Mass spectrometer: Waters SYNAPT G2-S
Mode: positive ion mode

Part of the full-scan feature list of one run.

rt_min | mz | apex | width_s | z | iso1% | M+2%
1.20 | 387.162 | 1.8e3 | 21 | - | - | -
1.20 | 325.089 | 1.7e3 | 22 | - | - | -
1.20 | 228.123 | 1.6e3 | 31 | - | - | -
1.20 | 471.082 | 1.2e3 | 7 | - | - | -
1.20 | 265.080 | 1.2e3 | 11 | - | - | -
1.20 | 401.155 | 1.1e3 | 16 | - | - | -
1.20 | 339.084 | 8.0e2 | 22 | - | - | -
1.20 | 250.046 | 7.9e2 | 13 | - | - | -
1.20 | 397.126 | 7.1e2 | 10 | - | - | -
1.20 | 381.153 | 6.1e2 | 8 | - | - | -
1.20 | 456.125 | 5.8e2 | 21 | - | - | -
1.20 | 375.140 | 5.7e2 | 19 | - | - | -
1.20 | 343.137 | 5.5e2 | 17 | - | - | -
1.20 | 401.120 | 5.4e2 | 21 | - | - | -
1.20 | 156.084 | 5.4e2 | 10 | - | - | -
1.20 | 240.087 | 4.9e2 | 14 | - | - | -
1.21 | 182.081 | 1.8e3 | 15 | - | - | -
1.21 | 371.074 | 1.8e3 | 22 | - | - | -
1.21 | 267.078 | 1.2e3 | 22 | - | - | -
1.21 | 373.126 | 1.1e3 | 15 | - | - | -
1.21 | 413.213 | 8.3e2 | 8 | - | - | -
1.21 | 341.063 | 7.9e2 | 23 | - | - | -
1.21 | 397.089 | 7.6e2 | 22 | - | - | -
1.21 | 331.124 | 6.9e2 | 18 | - | - | -
1.21 | 439.113 | 6.7e2 | 7 | - | - | -
1.21 | 231.170 | 5.7e2 | 13 | - | - | -
1.21 | 426.157 | 5.5e2 | 6 | - | - | -
1.21 | 249.070 | 5.3e2 | 24 | - | - | -
1.21 | 277.141 | 5.3e2 | 9 | - | - | -
1.21 | 483.163 | 5.3e2 | 16 | - | - | -
1.21 | 380.096 | 4.8e2 | 9 | - | - | -
1.21 | 459.127 | 4.7e2 | 17 | - | - | -
1.23 | 236.124 | 1.5e3 | 20 | - | - | -
1.23 | 345.167 | 1.5e3 | 11 | - | - | -
1.23 | 339.105 | 1.0e3 | 6 | - | - | -
1.23 | 349.137 | 9.6e2 | 17 | - | - | -
1.23 | 433.125 | 9.2e2 | 10 | - | - | -
1.23 | 290.119 | 7.7e2 | 22 | - | - | -
1.23 | 399.106 | 7.0e2 | 18 | - | - | -
1.23 | 229.066 | 6.6e2 | 11 | - | - | -
1.23 | 330.108 | 6.2e2 | 17 | - | - | -
1.23 | 309.180 | 5.7e2 | 16 | - | - | -
1.23 | 140.102 | 5.1e2 | 12 | - | - | -
1.23 | 347.127 | 4.7e2 | 9 | - | - | -
1.23 | 451.119 | 4.6e2 | 9 | - | - | -
1.25 | 256.114 | 1.8e3 | 14 | - | - | -
1.25 | 355.100 | 1.7e3 | 25 | 1 | 33 | -
1.25 | 427.172 | 1.2e3 | 17 | - | - | -
1.25 | 365.112 | 1.1e3 | 17 | - | - | -
1.25 | 411.198 | 1.1e3 | 29 | - | - | -
1.25 | 300.084 | 1.1e3 | 28 | - | - | -
1.25 | 283.051 | 9.7e2 | 19 | - | - | -
1.25 | 371.146 | 9.5e2 | 12 | - | - | -
1.25 | 355.172 | 9.0e2 | 15 | - | - | -
1.25 | 357.152 | 8.2e2 | 23 | - | - | -
1.25 | 275.125 | 7.8e2 | 19 | - | - | -
1.25 | 355.079 | 7.4e2 | 6 | - | - | -
1.25 | 190.134 | 6.5e2 | 23 | - | - | -
1.25 | 455.107 | 6.1e2 | 18 | - | - | -
1.25 | 295.112 | 5.8e2 | 7 | - | - | -
1.25 | 412.202 | 5.6e2 | 16 | - | - | -
1.25 | 359.110 | 5.4e2 | 9 | - | - | -
1.25 | 281.099 | 4.8e2 | 17 | - | - | -
1.25 | 187.124 | 4.7e2 | 9 | - | - | -
1.27 | 335.101 | 1.8e3 | 23 | - | - | -
1.27 | 172.041 | 1.3e3 | 16 | - | - | -
1.27 | 244.094 | 1.2e3 | 15 | - | - | -
1.27 | 417.132 | 1.1e3 | 15 | - | - | -
1.27 | 373.183 | 7.5e2 | 32 | - | - | -
1.27 | 244.081 | 6.7e2 | 16 | - | - | -
1.27 | 315.139 | 5.1e2 | 5 | - | - | -
1.28 | 288.083 | 1.5e3 | 18 | - | - | -
1.28 | 120.056 | 1.1e3 | 17 | - | - | -
1.28 | 227.103 | 1.1e3 | 13 | - | - | -
1.28 | 381.131 | 9.0e2 | 8 | - | - | -
1.28 | 239.102 | 7.7e2 | 34 | - | - | -
1.28 | 441.152 | 4.8e2 | 8 | - | - | -
1.28 | 345.152 | 4.6e2 | 6 | - | - | -
1.28 | 291.121 | 4.6e2 | 22 | - | - | -
1.30 | 212.124 | 2.5e3 | 18 | - | - | -
1.30 | 272.092 | 1.1e3 | 18 | - | - | -
1.30 | 304.061 | 1.1e3 | 16 | - | - | -
1.30 | 367.078 | 1.0e3 | 5 | - | - | -
1.30 | 242.103 | 9.9e2 | 33 | - | - | -
1.30 | 134.071 | 9.9e2 | 19 | - | - | -
1.30 | 316.147 | 8.8e2 | 15 | - | - | -
1.30 | 351.106 | 7.6e2 | 17 | - | - | -
1.30 | 290.099 | 6.7e2 | 14 | - | - | -
1.30 | 100.036 | 5.9e2 | 12 | - | - | -
1.30 | 322.106 | 5.0e2 | 24 | - | - | -
1.30 | 291.100 | 4.7e2 | 14 | - | - | -
1.32 | 251.151 | 2.3e3 | 9 | - | - | -
1.32 | 243.066 | 1.5e3 | 6 | - | - | -
1.32 | 348.116 | 1.2e3 | 17 | - | - | -
1.32 | 331.079 | 1.0e3 | 22 | - | - | -
1.32 | 285.134 | 9.4e2 | 12 | - | - | -
1.32 | 247.137 | 8.7e2 | 28 | - | - | -
1.32 | 286.051 | 7.1e2 | 22 | - | - | -
1.32 | 215.071 | 6.0e2 | 6 | - | - | -
1.32 | 212.059 | 5.4e2 | 11 | - | - | -
